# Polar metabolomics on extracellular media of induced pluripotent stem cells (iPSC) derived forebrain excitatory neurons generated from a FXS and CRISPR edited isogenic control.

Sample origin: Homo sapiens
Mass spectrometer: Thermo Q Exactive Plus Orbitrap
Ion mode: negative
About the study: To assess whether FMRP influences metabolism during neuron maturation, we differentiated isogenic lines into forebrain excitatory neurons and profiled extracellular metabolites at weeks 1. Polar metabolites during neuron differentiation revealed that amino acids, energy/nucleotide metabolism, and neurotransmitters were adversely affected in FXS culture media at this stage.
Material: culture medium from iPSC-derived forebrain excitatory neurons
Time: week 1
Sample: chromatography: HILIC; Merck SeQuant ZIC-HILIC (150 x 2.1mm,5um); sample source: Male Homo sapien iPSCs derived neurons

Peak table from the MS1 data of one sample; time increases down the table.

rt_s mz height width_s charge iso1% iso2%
242 199.081 6.4e4 67 - - -
242 192.077 6.3e4 38 - - -
242 192.088 5.3e4 12 - - -
242 145.059 4.3e4 16 - - -
242 128.071 4.1e4 12 - - -
242 228.100 3.4e4 4 - - -
244 201.041 5.7e4 9 - - -
244 175.025 5.2e4 26 - - -
244 190.081 4.0e4 12 - - -
244 188.939 4.0e4 30 - - -
245 166.017 6.3e4 17 - - -
245 137.009 4.8e4 26 - - -
246 71.012 4.1e4 25 - - -
246 268.925 3.0e4 61 - - -
248 117.020 2.0e5 6 - - -
248 174.041 9.4e4 17 - - -
248 124.014 6.3e4 12 - - -
248 164.057 6.1e4 12 - - -
248 103.998 5.4e4 46 - - -
248 141.020 5.2e4 10 - - -
248 99.055 5.2e4 25 - - -
248 134.894 5.0e4 41 - - -
248 245.116 4.4e4 4 - - -
248 188.046 4.3e4 22 - - -
248 76.987 4.1e4 9 - - -
248 140.071 3.8e4 10 - - -
248 112.003 3.7e4 6 - - -
248 221.068 3.2e4 6 - - -
248 148.087 3.2e4 6 - - -
248 85.998 3.1e4 6 - - -
248 228.100 3.0e4 6 - - -
248 148.014 3.0e4 7 - - -
249 136.998 6.7e4 80 - - -
249 141.029 5.0e4 6 - - -
249 127.014 4.5e4 20 - - -
249 125.071 4.5e4 13 - - -
249 163.014 4.4e4 20 - - -
249 131.090 4.0e4 13 - - -
249 192.041 3.7e4 28 - - -
251 312.012 6.2e4 74 - - -
251 94.037 6.1e4 10 - - -
251 136.039 5.4e4 38 - - -
251 158.081 5.2e4 58 - - -
251 74.992 3.6e4 6 - - -
252 116.927 2.4e5 184 - - -
252 151.014 5.0e4 19 - - -
252 184.097 4.5e4 19 - - -
254 103.039 6.2e4 30 - - -
254 248.973 3.4e4 9 - - -
254 233.068 3.3e4 7 - - -
255 151.039 5.2e4 22 - - -
255 143.070 4.5e4 32 - - -
255 84.044 4.5e4 6 - - -
255 168.077 4.3e4 32 - - -
255 141.020 4.3e4 12 - - -
255 186.067 4.1e4 6 - - -
255 140.107 4.0e4 7 - - -
255 154.946 3.8e4 12 - - -
255 167.107 3.2e4 10 - - -
255 185.057 3.1e4 16 - - -
257 107.037 1.3e5 6 - - -
257 106.043 6.1e4 10 - - -
257 201.041 5.3e4 26 - - -
257 120.032 4.1e4 7 - - -
257 192.088 3.7e4 6 - - -
257 163.070 3.5e4 7 - - -
258 228.932 1.0e5 77 - - -
258 160.014 3.7e4 13 - - -
258 188.065 3.4e4 7 - - -
258 197.046 3.1e4 7 - - -
260 162.041 5.3e4 45 - - -
260 208.062 4.5e4 13 - - -
260 107.031 4.1e4 12 - - -
260 182.056 3.4e4 10 - - -
261 106.043 5.9e4 10 - - -
261 176.093 4.1e4 16 - - -
261 150.041 3.9e4 7 - - -
262 97.003 9.6e4 78 - - -
262 214.109 5.9e4 12 - - -
262 109.003 5.9e4 19 - - -
262 215.068 5.8e4 13 - - -
262 168.041 4.9e4 22 - - -
262 206.068 4.4e4 17 - - -
262 152.082 4.4e4 15 - - -
262 141.030 4.1e4 15 - - -
262 124.014 4.0e4 19 - - -
262 188.046 4.0e4 9 - - -
262 112.003 3.7e4 20 - - -
262 260.094 3.5e4 12 - - -
262 148.014 3.5e4 7 - - -
262 254.076 3.4e4 10 - - -
264 95.979 5.8e4 30 - - -
264 153.066 5.0e4 13 - - -
264 92.971 4.5e4 9 - - -
264 175.025 3.9e4 19 - - -
264 163.050 3.9e4 6 - - -
264 83.032 3.3e4 6 - - -
264 398.087 1.5e5 3 1 16 -
267 281.108 1.3e5 39 - - -
267 222.097 3.3e4 12 - - -
268 110.975 2.0e5 13 - - -
268 131.060 7.0e4 68 - - -
268 188.082 6.4e4 17 - - -
268 271.095 5.9e4 4 - - -
268 174.030 4.9e4 9 - - -
268 110.071 4.4e4 19 - - -
268 194.056 4.0e4 16 - - -
268 139.006 3.9e4 12 - - -
268 147.019 3.8e4 15 - - -
268 211.081 3.5e4 12 - - -
268 164.034 3.4e4 13 - - -
268 166.025 3.3e4 6 - - -
268 235.083 3.0e4 4 - - -
270 198.088 7.9e4 16 - - -
270 220.059 4.3e4 9 - - -
270 249.055 3.0e4 12 - - -
270 400.112 1.2e5 28 - - -
273 73.028 1.3e5 85 - - -
273 109.003 5.2e4 12 - - -
273 137.939 4.9e4 10 - - -
273 175.098 3.9e4 7 - - -
273 229.109 3.4e4 7 - - -
273 254.080 3.1e4 3 - - -
274 219.106 2.1e5 29 - - -
274 117.020 1.9e5 20 - - -
274 193.072 1.3e5 33 - - -
274 84.019 8.7e4 10 - - -
274 137.071 7.3e4 67 - - -
274 187.098 6.5e4 38 - - -
274 216.052 6.2e4 12 - - -
274 123.066 6.1e4 15 - - -
274 155.045 5.9e4 82 - - -
274 214.109 5.7e4 6 - - -
274 109.051 5.6e4 6 - - -
274 139.061 5.1e4 17 - - -
274 94.037 4.5e4 30 - - -
274 149.071 4.4e4 33 - - -
274 240.085 4.3e4 13 - - -
274 121.003 4.3e4 26 - - -
274 262.067 4.2e4 15 - - -
274 124.059 4.2e4 15 - - -
274 188.082 4.1e4 6 - - -
274 185.154 4.0e4 16 - - -
274 190.081 3.7e4 13 - - -
274 303.081 3.6e4 15 - - -
274 221.068 3.3e4 9 - - -
275 180.041 7.6e4 36 - - -
275 141.029 6.7e4 10 - - -
275 214.092 5.5e4 6 - - -
275 93.019 5.2e4 6 - - -
275 76.987 4.8e4 13 - - -
275 119.048 4.8e4 6 - - -
275 168.077 4.6e4 12 - - -
275 186.067 4.1e4 6 - - -
275 228.100 3.3e4 7 - - -
275 152.082 3.2e4 10 - - -
277 72.008 4.5e4 15 - - -
277 220.059 3.1e4 4 - - -
278 154.946 4.8e4 23 - - -
278 137.940 3.8e4 9 - - -
278 151.039 3.7e4 7 - - -
280 243.081 1.1e5 19 - - -
280 88.039 8.4e4 40 - - -
283 117.020 1.7e5 6 - - -
283 167.931 4.9e4 12 - - -
283 128.071 4.9e4 25 - - -
283 176.093 4.8e4 16 - - -
283 190.081 4.4e4 10 - - -
283 127.014 4.1e4 9 - - -
283 126.055 3.9e4 13 - - -
283 174.030 3.8e4 7 - - -
283 99.055 3.6e4 13 - - -
283 123.038 3.5e4 9 - - -
283 178.025 3.2e4 7 - - -
283 175.098 3.1e4 6 - - -
284 84.950 1.8e5 13 - - -
284 262.094 4.1e4 7 - - -
284 163.014 3.9e4 9 - - -
284 156.066 3.5e4 12 - - -
284 96.976 3.1e4 10 - - -
286 144.102 5.3e4 14 - - -
286 71.012 5.0e4 36 - - -
286 270.015 3.4e4 6 - - -
287 190.036 1.0e5 23 - - -
287 194.905 5.9e4 46 - - -
287 170.081 5.2e4 49 - - -
287 310.029 4.5e4 7 - - -
287 184.097 4.1e4 13 - - -
287 136.990 3.6e4 13 - - -
287 139.998 3.4e4 6 - - -
289 139.062 5.2e4 6 - - -
289 106.037 4.6e4 9 - - -
289 281.099 4.1e4 6 - - -
289 134.894 3.7e4 14 - - -
289 151.039 3.5e4 6 - - -
289 344.076 5.4e4 19 - - -
290 117.020 1.8e5 7 - - -
290 84.019 7.7e4 6 - - -
290 165.018 5.5e4 43 - - -
290 130.050 5.4e4 27 - - -
290 121.003 4.8e4 9 - - -
290 79.956 4.8e4 19 - - -
290 207.080 4.8e4 9 - - -
290 152.082 4.8e4 9 - - -
290 294.179 4.7e4 47 - - -
290 124.014 4.3e4 6 - - -
290 192.077 4.0e4 9 - - -
290 348.107 3.3e4 11 - - -
290 457.098 3.4e4 14 1 19 -
291 187.081 8.4e4 17 - - -
291 217.084 7.7e4 7 - - -
291 106.044 7.2e4 12 - - -
291 178.073 7.2e4 9 - - -
291 186.041 7.0e4 13 - - -
291 215.057 6.9e4 94 - - -
291 208.062 6.4e4 7 - - -
291 254.116 6.2e4 4 - - -
291 204.052 6.0e4 23 - - -
291 92.013 5.9e4 12 - - -
291 186.067 5.9e4 13 - - -
291 176.065 5.3e4 30 - - -
291 225.078 5.2e4 4 - - -
291 192.088 5.1e4 6 - - -
291 233.104 4.8e4 6 - - -
291 252.089 4.6e4 13 - - -
291 245.116 4.6e4 20 - - -
291 255.088 4.5e4 37 - - -
291 148.070 4.4e4 9 - - -
291 83.032 4.2e4 7 - - -
291 223.083 4.1e4 4 - - -
291 247.095 3.8e4 4 - - -
291 124.039 3.6e4 6 - - -
291 235.083 3.2e4 4 - - -
293 343.073 2.8e5 17 - - -
293 234.100 5.6e4 42 - - -
293 170.071 4.9e4 17 - - -
294 391.126 9.6e4 23 - - -
294 171.102 7.9e4 66 - - -
294 107.049 5.6e4 6 - - -
294 190.050 5.1e4 9 - - -
294 199.098 5.1e4 16 - - -
294 128.071 4.0e4 7 - - -
294 160.087 3.4e4 6 - - -
294 253.145 3.4e4 16 - - -
294 260.116 3.2e4 9 - - -
294 270.100 3.0e4 9 - - -
295 236.093 5.2e4 42 - - -
296 164.061 2.3e5 16 - - -
296 279.039 2.2e5 11 1 5 31
296 164.138 1.9e5 7 - - -
296 538.194 1.7e5 16 1 33 -
296 140.071 8.7e4 54 - - -
296 457.271 5.8e4 23 1 20 -
296 103.998 5.6e4 9 - - -
296 250.053 5.0e4 13 - - -
296 376.163 4.8e4 18 - - -
296 123.901 4.6e4 9 - - -
296 157.086 4.4e4 27 - - -
296 326.188 4.0e4 26 - - -
296 227.057 3.6e4 6 - - -
296 257.067 3.6e4 4 - - -
296 325.130 3.2e4 7 - - -
296 513.186 8.5e4 17 1 27 -
296 562.222 3.7e4 16 - - -
297 416.098 2.8e5 29 1 18 -
297 306.058 1.8e5 13 1 18 -
297 389.121 1.3e5 13 1 11 -
297 72.008 1.2e5 21 - - -
297 135.044 9.5e4 57 - - -
297 181.069 9.2e4 13 - - -
297 222.030 8.3e4 14 - - -
297 238.002 7.3e4 13 - - -
297 133.991 7.2e4 7 - - -
297 143.070 6.4e4 9 - - -
297 236.105 6.2e4 26 - - -
297 136.998 6.0e4 6 - - -
297 166.017 5.9e4 24 - - -
297 386.074 5.6e4 10 - - -
297 230.093 5.5e4 17 - - -
297 339.145 4.6e4 7 - - -
297 269.104 4.1e4 24 - - -
297 311.114 3.9e4 20 - - -
297 451.134 3.6e4 13 - - -
297 367.128 3.5e4 13 - - -
297 516.200 3.2e4 16 - - -
297 292.192 3.1e4 7 - - -
297 532.177 3.1e4 16 1 36 -
298 375.160 1.9e5 18 - - -
298 186.092 1.4e5 16 - - -
298 118.065 1.3e5 16 - - -
298 139.006 1.2e5 23 - - -
298 144.081 9.6e4 13 - - -
298 100.932 7.5e4 14 - - -
298 146.060 7.5e4 26 - - -
298 328.130 6.3e4 13 - - -
298 386.183 5.1e4 16 - - -
298 283.120 4.6e4 10 - - -
298 385.109 4.5e4 17 - - -
298 271.119 3.9e4 23 - - -
298 369.131 3.9e4 24 - - -
298 310.108 3.5e4 16 - - -
298 381.203 3.2e4 4 - - -
299 385.071 2.1e5 12 - - -
299 398.087 1.3e5 6 - - -
299 387.066 7.7e4 11 - - -
300 76.003 2.8e5 7 - - -
300 217.073 1.0e5 20 - - -
300 126.030 8.1e4 23 - - -
300 202.108 8.0e4 14 - - -
300 265.148 7.1e4 29 - - -
300 152.071 6.7e4 19 - - -
300 246.100 6.6e4 47 - - -
300 550.150 5.5e4 11 - - -
300 222.062 5.0e4 9 - - -
300 241.072 4.3e4 9 - - -
300 221.068 4.2e4 9 - - -
300 551.150 4.0e4 11 - - -
300 245.079 3.8e4 10 - - -
300 248.115 3.3e4 14 - - -
300 392.129 3.0e4 20 - - -
300 578.187 3.8e4 23 - - -
301 170.996 2.6e5 36 - - -
301 117.020 2.5e5 36 - - -
301 166.061 2.0e5 37 - - -
301 200.057 2.0e5 53 - - -
301 211.073 1.8e5 37 - - -
301 115.014 1.5e5 36 - - -
301 162.055 1.4e5 32 - - -
301 213.078 1.3e5 180 - - -
301 154.061 1.3e5 42 - - -
301 79.029 1.2e5 36 - - -
301 187.073 1.2e5 7 - - -
301 179.057 1.2e5 53 - - -
301 158.054 1.1e5 46 - - -
301 119.035 1.1e5 33 - - -
301 189.041 1.0e5 36 - - -
301 97.003 1.0e5 29 - - -
301 244.084 9.6e4 16 - - -
301 93.045 8.5e4 10 - - -
301 229.072 8.3e4 29 - - -
301 160.070 8.1e4 23 - - -
301 215.068 7.9e4 16 - - -
301 174.041 7.6e4 6 - - -
301 124.014 7.6e4 7 - - -
301 170.071 7.4e4 33 - - -
301 123.030 7.4e4 34 - - -
301 187.098 7.3e4 9 - - -
301 221.154 7.1e4 98 - - -
301 108.044 6.9e4 83 - - -
301 135.038 6.8e4 36 - - -
301 178.073 6.8e4 16 - - -
301 155.045 6.8e4 24 - - -
301 207.088 6.7e4 37 - - -
301 163.112 6.3e4 94 - - -
301 229.109 6.3e4 10 - - -
301 258.100 6.2e4 19 - - -
301 151.039 6.0e4 10 - - -
301 215.105 5.9e4 6 - - -
301 401.133 5.4e4 16 - - -
301 244.120 5.3e4 27 - - -
301 163.039 5.3e4 16 - - -
301 163.051 5.0e4 19 - - -
301 221.104 4.9e4 7 - - -
301 265.085 4.9e4 10 - - -
301 259.095 4.8e4 46 - - -
301 220.101 4.3e4 6 - - -
301 152.082 4.2e4 9 - - -
301 247.095 4.2e4 4 - - -
301 228.100 4.1e4 4 - - -
301 238.093 3.9e4 4 - - -
301 261.090 3.9e4 4 - - -
301 224.069 3.7e4 4 - - -
301 258.111 3.4e4 4 - - -
301 306.111 3.4e4 9 - - -
303 196.062 2.9e5 20 - - -
303 204.064 2.7e5 26 - - -
303 188.057 2.0e5 46 - - -
303 199.073 1.6e5 47 - - -
303 151.062 1.5e5 34 - - -
303 197.083 1.2e5 49 - - -
303 115.029 1.1e5 34 - - -
303 232.084 1.1e5 37 - - -
303 218.068 1.0e5 52 - - -
303 164.058 9.6e4 10 - - -
303 190.061 9.4e4 26 - - -
303 141.066 8.3e4 24 - - -
303 131.060 8.1e4 16 - - -
303 100.003 8.0e4 105 - - -
303 195.067 7.8e4 9 - - -
303 129.045 7.4e4 6 - - -
303 192.088 6.2e4 9 - - -
303 168.077 6.1e4 6 - - -
303 120.032 5.8e4 7 - - -
303 170.081 5.5e4 17 - - -
303 124.059 5.1e4 10 - - -
303 84.044 5.0e4 6 - - -
303 205.092 5.0e4 9 - - -
303 248.054 4.6e4 4 - - -
303 272.116 3.8e4 4 - - -
303 356.160 3.6e4 37 - - -
